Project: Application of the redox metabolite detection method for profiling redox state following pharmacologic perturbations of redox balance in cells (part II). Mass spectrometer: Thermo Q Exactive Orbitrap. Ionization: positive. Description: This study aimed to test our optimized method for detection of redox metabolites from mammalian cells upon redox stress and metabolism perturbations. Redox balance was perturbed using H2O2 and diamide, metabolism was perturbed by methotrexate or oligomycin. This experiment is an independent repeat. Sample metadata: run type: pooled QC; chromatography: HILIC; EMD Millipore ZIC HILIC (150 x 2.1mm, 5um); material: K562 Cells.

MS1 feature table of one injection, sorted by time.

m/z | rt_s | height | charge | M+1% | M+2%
261.121 | 357 | 1.5e5 | - | - | -
140.068 | 357 | 1.2e5 | - | - | -
248.149 | 357 | 1.1e5 | - | - | -
341.012 | 357 | 6.0e4 | - | - | -
526.431 | 357 | 5.5e4 | - | - | -
157.170 | 357 | 5.1e4 | - | - | -
97.076 | 357 | 4.8e4 | - | - | -
252.049 | 357 | 4.5e4 | - | - | -
476.063 | 360 | 1.2e5 | - | - | -
138.049 | 360 | 1.1e5 | - | - | -
123.055 | 360 | 1.1e5 | - | - | -
174.124 | 360 | 8.1e4 | - | - | -
102.055 | 360 | 6.6e4 | - | - | -
454.081 | 360 | 6.4e4 | - | - | -
451.303 | 360 | 5.8e4 | - | - | -
101.060 | 360 | 5.2e4 | - | - | -
209.023 | 360 | 5.2e4 | - | - | -
221.139 | 360 | 4.9e4 | - | - | -
153.091 | 360 | 4.8e4 | - | - | -
280.139 | 360 | 4.6e4 | - | - | -
189.988 | 360 | 4.3e4 | - | - | -
385.101 | 362 | 1.4e5 | - | - | -
194.022 | 362 | 9.6e4 | - | - | -
399.346 | 362 | 5.7e4 | - | - | -
350.326 | 362 | 5.2e4 | - | - | -
283.175 | 362 | 5.1e4 | - | - | -
128.107 | 362 | 4.7e4 | - | - | -
352.321 | 362 | 4.4e4 | - | - | -
335.158 | 362 | 4.1e4 | - | - | -
251.054 | 362 | 3.9e4 | - | - | -
478.389 | 362 | 3.8e4 | - | - | -
144.081 | 362 | 3.7e4 | - | - | -
249.061 | 364 | 1.5e5 | - | - | -
195.996 | 364 | 1.5e5 | - | - | -
216.134 | 364 | 1.4e5 | - | - | -
199.108 | 364 | 1.2e5 | - | - | -
171.028 | 364 | 1.1e5 | - | - | -
653.104 | 364 | 8.9e4 | - | - | -
143.040 | 364 | 8.0e4 | - | - | -
159.092 | 364 | 7.6e4 | - | - | -
166.097 | 364 | 7.0e4 | - | - | -
146.060 | 364 | 6.8e4 | - | - | -
209.154 | 364 | 6.4e4 | - | - | -
394.352 | 364 | 5.1e4 | - | - | -
118.065 | 364 | 5.0e4 | - | - | -
471.105 | 364 | 4.9e4 | - | - | -
178.986 | 364 | 4.7e4 | - | - | -
153.102 | 364 | 4.6e4 | - | - | -
206.140 | 364 | 4.5e4 | - | - | -
476.394 | 364 | 3.9e4 | - | - | -
158.081 | 364 | 3.7e4 | - | - | -
151.087 | 364 | 3.7e4 | - | - | -
222.135 | 364 | 3.2e4 | - | - | -
182.129 | 364 | 3.2e4 | - | - | -
129.066 | 364 | 3.2e4 | - | - | -
290.268 | 366 | 5.3e4 | - | - | -
150.103 | 366 | 4.9e4 | - | - | -
178.134 | 366 | 4.8e4 | - | - | -
149.082 | 366 | 4.6e4 | - | - | -
179.093 | 366 | 4.3e4 | - | - | -
237.170 | 366 | 4.3e4 | - | - | -
322.295 | 366 | 3.1e4 | - | - | -
158.165 | 368 | 5.8e4 | - | - | -
178.130 | 368 | 4.9e4 | - | - | -
403.305 | 368 | 4.6e4 | - | - | -
183.160 | 368 | 3.1e4 | - | - | -
330.263 | 368 | 3.0e4 | - | - | -
212.106 | 371 | 6.0e4 | - | - | -
245.150 | 371 | 5.8e4 | - | - | -
192.113 | 371 | 4.1e4 | - | - | -
179.129 | 371 | 3.9e4 | - | - | -
189.087 | 373 | 1.3e5 | - | - | -
138.055 | 373 | 6.4e4 | - | - | -
207.018 | 373 | 5.9e4 | - | - | -
216.124 | 373 | 4.9e4 | - | - | -
178.086 | 373 | 4.2e4 | - | - | -
759.221 | 373 | 4.1e4 | - | - | -
182.129 | 373 | 4.0e4 | - | - | -
685.201 | 373 | 3.5e4 | - | - | -
160.097 | 373 | 3.3e4 | - | - | -
234.982 | 375 | 5.7e4 | - | - | -
336.326 | 375 | 5.1e4 | - | - | -
342.300 | 375 | 4.1e4 | - | - | -
344.315 | 375 | 3.6e4 | - | - | -
294.227 | 375 | 3.5e4 | - | - | -
153.051 | 375 | 3.5e4 | - | - | -
280.162 | 375 | 3.5e4 | - | - | -
663.452 | 375 | 3.3e4 | - | - | -
136.062 | 377 | 4.3e4 | - | - | -
272.258 | 377 | 3.7e4 | - | - | -
126.091 | 377 | 2.9e4 | - | - | -
212.143 | 379 | 4.9e4 | - | - | -
611.184 | 379 | 4.9e4 | - | - | -
139.018 | 379 | 4.9e4 | - | - | -
158.118 | 379 | 4.6e4 | - | - | -
256.263 | 379 | 4.3e4 | - | - | -
143.082 | 379 | 3.3e4 | - | - | -
169.086 | 379 | 3.1e4 | - | - | -
152.082 | 382 | 5.0e4 | - | - | -
117.091 | 382 | 4.8e4 | - | - | -
